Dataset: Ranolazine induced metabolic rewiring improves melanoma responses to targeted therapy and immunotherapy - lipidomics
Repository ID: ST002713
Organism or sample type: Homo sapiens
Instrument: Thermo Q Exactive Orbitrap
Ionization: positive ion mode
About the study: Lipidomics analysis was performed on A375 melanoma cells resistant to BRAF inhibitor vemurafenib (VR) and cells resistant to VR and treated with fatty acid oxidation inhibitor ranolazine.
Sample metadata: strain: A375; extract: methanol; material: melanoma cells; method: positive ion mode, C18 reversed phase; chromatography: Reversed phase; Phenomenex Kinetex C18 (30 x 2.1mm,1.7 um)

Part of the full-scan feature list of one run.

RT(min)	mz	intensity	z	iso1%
1.95	212.1285	4.9e4	-	-
1.95	255.1226	4.9e4	-	-
1.95	451.3021	4.8e4	-	-
1.95	457.3279	4.5e4	-	-
1.95	547.3592	4.3e4	-	-
1.95	335.2213	4.0e4	-	-
1.97	371.1011	2.9e5	-	-
1.97	554.1765	2.4e5	1	43
1.97	353.3408	2.3e5	-	-
1.97	745.6117	1.6e5	1	43
1.97	213.1488	8.8e4	-	-
1.97	383.2054	7.2e4	-	-
1.97	199.1331	5.7e4	-	-
1.97	453.2099	4.9e4	-	-
1.97	397.2221	4.8e4	-	-
1.97	149.0963	4.7e4	-	-
1.97	501.2826	4.2e4	-	-
1.97	405.3355	4.1e4	-	-
1.99	341.1579	9.9e4	-	-
1.99	343.1736	6.8e4	-	-
1.99	349.2382	5.4e4	-	-
2.01	473.2260	1.1e5	-	-
2.01	730.6093	9.7e4	-	-
2.01	195.1231	8.7e4	-	-
2.01	325.1631	6.5e4	-	-
2.01	339.1796	6.3e4	-	-
2.01	239.0892	5.2e4	-	-
2.01	271.1154	4.7e4	-	-
2.03	265.2529	3.2e5	-	-
2.03	374.3270	1.5e5	-	-
2.03	753.6167	1.5e5	-	-
2.03	247.2423	1.0e5	-	-
2.03	331.3051	8.7e4	-	-
2.03	213.1123	8.5e4	-	-
2.03	385.1839	6.8e4	-	-
2.03	163.0756	6.6e4	-	-
2.03	323.1470	6.5e4	-	-
2.03	283.1157	6.3e4	-	-
2.03	207.1383	5.8e4	-	-
2.03	337.1997	5.2e4	-	-
2.03	345.1901	4.7e4	-	-
2.03	163.1482	3.7e4	-	-
2.03	409.2197	3.3e4	-	-
2.05	327.2899	2.4e5	-	-
2.05	377.2289	1.2e5	-	-
2.05	167.1069	1.0e5	-	-
2.05	477.2814	9.4e4	-	-
2.05	403.1943	8.3e4	-	-
2.05	239.1280	7.7e4	-	-
2.05	461.2501	7.3e4	-	-
2.05	311.1471	6.8e4	-	-
2.05	569.4895	6.6e4	-	-
2.05	309.1309	6.4e4	-	-
2.05	407.2391	6.4e4	-	-
2.05	393.2228	5.8e4	-	-
2.05	323.1851	5.7e4	-	-
2.05	395.2052	5.5e4	-	-
2.05	563.3545	5.4e4	-	-
2.05	337.1626	5.2e4	-	-
2.05	211.1695	5.2e4	-	-
2.05	329.1960	4.8e4	-	-
2.05	427.2314	4.6e4	-	-
2.05	433.2913	4.4e4	-	-
2.05	573.3405	4.2e4	-	-
2.07	435.2702	3.2e5	-	-
2.07	383.3308	1.4e5	-	-
2.07	539.4791	1.2e5	-	-
2.07	445.2551	8.7e4	-	-
2.07	339.1423	7.5e4	-	-
2.07	381.1895	7.1e4	-	-
2.07	423.3839	6.6e4	-	-
2.07	411.2251	6.6e4	-	-
2.07	513.4269	4.6e4	-	-
2.07	379.2452	4.4e4	-	-
2.07	448.2540	4.4e4	-	-
2.07	332.2075	4.3e4	-	-
2.07	360.2379	4.2e4	-	-
2.07	164.9302	4.2e4	-	-
2.07	281.0996	4.0e4	-	-
2.09	415.3420	2.1e5	-	-
2.09	438.2441	1.6e5	-	-
2.09	459.2703	1.3e5	-	-
2.09	329.1576	1.1e5	-	-
2.09	457.2409	1.0e5	-	-
2.09	507.2920	8.9e4	-	-
2.09	295.1154	8.4e4	-	-
2.09	475.2661	7.5e4	-	-
2.09	437.2868	6.6e4	-	-
2.09	385.2214	4.7e4	-	-
2.09	583.5048	4.3e4	-	-
2.11	228.1962	2.4e5	-	-
2.11	439.2666	1.6e5	-	-
2.11	421.2547	1.2e5	-	-
2.11	363.2526	1.2e5	-	-
2.11	408.3087	1.0e5	-	-
2.11	391.2440	8.5e4	-	-
2.11	365.2290	8.0e4	-	-
2.11	359.2182	6.4e4	-	-
2.11	385.2347	6.4e4	-	-
2.14	284.2951	2.1e5	-	-
2.14	393.2979	7.2e4	-	-
2.14	345.2026	5.8e4	-	-
2.14	447.3816	5.7e4	-	-
2.16	729.4329	6.7e4	-	-
2.16	393.3728	6.4e4	-	-
2.18	395.3890	2.3e5	-	-
2.18	326.3052	1.9e5	-	-
2.18	283.2636	1.2e5	-	-
2.18	288.2537	1.1e5	-	-
2.18	396.3919	1.0e5	-	-
2.18	531.3289	9.1e4	-	-
2.18	377.2158	8.8e4	-	-
2.18	714.6063	8.3e4	1	57
2.18	415.1944	8.0e4	-	-
2.18	237.1488	7.9e4	-	-
2.18	455.2614	7.3e4	-	-
2.18	399.3264	7.0e4	-	-
2.18	225.1126	6.4e4	-	-
2.18	377.1962	6.0e4	-	-
2.18	313.1641	5.7e4	-	-
2.18	326.2325	5.5e4	-	-
2.18	597.5210	5.3e4	-	-
2.18	239.2008	4.6e4	-	-
2.20	134.4866	3.3e5	-	-
2.20	221.2225	3.2e5	-	-
2.20	394.2226	3.2e5	-	-
2.20	763.5662	2.4e5	1	40
2.20	818.5665	2.1e5	-	-
2.20	417.3687	1.8e5	-	-
2.20	277.2851	1.7e5	-	-
2.20	381.5066	1.5e5	-	-
2.20	457.2829	1.5e5	-	-
2.20	418.2594	1.3e5	-	-
2.20	489.2816	1.3e5	-	-
2.20	441.3081	1.1e5	-	-
2.20	241.2165	1.0e5	-	-
2.20	399.1778	9.8e4	-	-
2.20	547.3239	9.7e4	-	-
2.20	513.3018	8.9e4	-	-
2.20	297.2427	8.8e4	-	-
2.20	217.1069	8.7e4	-	-
2.20	545.3083	7.5e4	-	-
2.20	265.1436	7.4e4	-	-
2.20	195.1019	7.4e4	-	-
2.20	205.1226	6.8e4	-	-
2.20	403.2802	6.8e4	-	-
2.20	369.1530	6.7e4	-	-
2.20	441.2247	6.7e4	-	-
2.20	443.2259	6.5e4	-	-
2.20	151.1119	6.5e4	-	-
2.20	310.3107	6.4e4	-	-
2.20	175.1120	6.1e4	-	-
2.20	369.2280	5.7e4	-	-
2.20	223.0967	5.6e4	-	-
2.20	221.1539	5.5e4	-	-
2.20	166.0865	5.1e4	-	-
2.20	553.4953	5.1e4	-	-
2.20	417.2236	5.0e4	-	-
2.20	183.1382	4.9e4	-	-
2.20	257.1387	4.8e4	-	-
2.20	469.2771	4.8e4	-	-
2.20	479.2608	4.8e4	-	-
2.20	531.2936	4.8e4	-	-
2.20	315.1809	4.7e4	-	-
2.22	325.2010	9.1e4	-	-
2.22	279.2322	9.0e4	-	-
2.22	209.1539	8.6e4	-	-
2.22	801.6751	8.4e4	-	-
2.22	304.1755	7.2e4	-	-
2.22	223.1331	6.8e4	-	-
2.22	274.1651	6.6e4	-	-
2.22	297.1697	6.5e4	-	-
2.22	301.1646	6.3e4	-	-
2.22	367.2110	6.1e4	-	-
2.22	281.1748	5.9e4	-	-
2.22	551.3187	5.7e4	-	-
2.22	320.2074	5.5e4	-	-
2.22	448.2548	5.4e4	-	-
2.22	309.1696	5.2e4	-	-
2.22	523.3233	4.9e4	-	-
2.22	281.1376	4.7e4	-	-
2.22	434.2389	4.5e4	-	-
2.22	467.2977	3.8e4	-	-
2.24	463.3014	2.3e5	1	31
2.24	389.2285	1.2e5	-	-
2.24	419.2399	9.9e4	-	-
2.24	311.1856	8.0e4	-	-
2.24	465.2820	7.7e4	-	-
2.24	327.1797	6.6e4	-	-
2.24	493.2765	5.3e4	-	-
2.26	466.2759	1.6e5	-	-
2.26	497.3074	1.1e5	-	-
2.26	1007.6572	9.7e4	-	-
2.26	407.3145	8.7e4	-	-
2.26	463.2658	7.8e4	-	-
2.26	297.1313	6.6e4	-	-
2.26	375.2126	6.1e4	-	-
2.26	279.1954	5.6e4	-	-
2.26	239.1645	5.2e4	-	-
2.26	267.1208	5.1e4	-	-
